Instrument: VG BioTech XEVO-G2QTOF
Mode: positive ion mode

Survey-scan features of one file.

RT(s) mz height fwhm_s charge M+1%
488 130.054 3.5e2 1 - -
489 169.975 3.4e2 2 - -
489 186.955 4.4e2 1 - -
489 182.987 4.1e2 1 1 21
491 184.988 4.2e2 2 - -
491 182.987 3.8e2 1 - -
491 90.507 3.7e2 1 - -
492 186.957 4.5e2 4 - -
492 158.958 3.9e2 1 - -
492 169.978 3.8e2 1 - -
493 139.991 3.4e2 1 - -
493 182.985 3.6e2 1 - -
494 112.018 8.4e2 1 - -
495 112.019 7.2e2 1 - -
496 128.949 3.6e2 1 - -
496 130.050 3.6e2 2 - -
496 186.953 4.5e2 1 - -
497 169.977 4.2e2 2 - -
497 90.507 3.5e2 1 - -
498 90.508 4.1e2 2 - -
499 184.985 5.0e2 4 - -
499 110.019 4.0e2 2 - -
501 186.959 4.1e2 1 - -
501 223.990 3.5e2 0 - -
501 233.190 3.4e2 1 - -
501 110.020 6.2e2 1 - -
501 184.988 4.6e2 2 - -
502 325.240 3.7e2 2 - -
502 186.956 4.6e2 2 - -
503 184.981 3.6e2 1 - -
503 141.982 3.8e2 1 - -
504 186.958 4.2e2 2 - -
504 184.984 4.3e2 2 - -
507 186.957 5.3e2 3 - -
507 110.020 5.2e2 2 - -
507 169.977 4.0e2 2 - -
508 110.019 5.0e2 1 - -
509 158.964 3.8e2 1 - -
509 158.960 5.0e2 1 - -
509 130.052 4.3e2 1 - -
510 353.269 3.9e2 1 1 28
510 184.985 5.9e2 1 - -
510 353.262 5.2e2 1 - -
510 90.508 4.3e2 1 - -
511 141.984 4.0e2 2 - -
511 158.960 8.2e2 4 - -
512 186.956 3.4e2 3 - -
512 353.268 8.1e2 3 - -
514 141.982 3.4e2 2 - -
515 158.963 6.4e2 1 - -
515 90.508 3.7e2 2 - -
516 184.985 5.0e2 3 - -
516 279.094 3.5e2 1 - -
516 364.320 5.4e2 1 1 33
516 186.958 3.6e2 3 - -
517 335.260 3.6e2 2 1 29
518 364.328 4.0e2 1 - -
518 364.322 7.1e2 2 - -
518 476.281 3.7e2 1 - -
518 186.957 4.2e2 4 - -
518 111.521 3.5e2 1 - -
518 112.018 9.6e2 2 - -
518 279.096 3.6e2 1 - -
519 364.318 6.2e2 2 - -
519 184.986 5.9e2 5 - -
519 110.020 6.5e2 1 - -
520 519.326 3.6e2 1 - -
521 518.311 4.3e2 2 - -
521 518.326 8.9e2 3 - -
521 130.050 4.1e2 3 - -
522 518.332 5.6e2 1 - -
522 158.961 5.6e2 2 - -
522 156.994 3.6e2 1 - -
523 110.020 5.1e2 1 - -
524 213.148 4.5e2 1 - -
524 213.151 4.0e2 2 - -
525 170.096 8.3e2 3 - -
525 184.985 6.4e2 1 - -
525 158.962 5.9e2 1 - -
528 139.990 6.2e2 1 - -
528 184.987 5.3e2 1 - -
528 184.983 6.1e2 1 - -
529 476.286 4.0e2 1 - -
529 476.271 5.0e2 2 - -
529 90.508 4.1e2 3 - -
532 158.958 3.4e2 1 - -
533 184.985 5.7e2 3 - -
533 111.522 3.6e2 2 - -
534 186.956 3.7e2 1 - -
534 90.507 4.7e2 1 - -
534 184.986 5.2e2 6 - -
535 110.021 4.4e2 1 - -
535 141.983 3.9e2 2 - -
536 158.964 5.2e2 1 - -
536 158.962 6.5e2 2 - -
537 111.520 3.9e2 1 - -
537 186.956 3.6e2 1 - -
538 110.020 4.4e2 2 - -
538 184.989 3.5e2 1 - -
539 90.509 3.9e2 0 - -
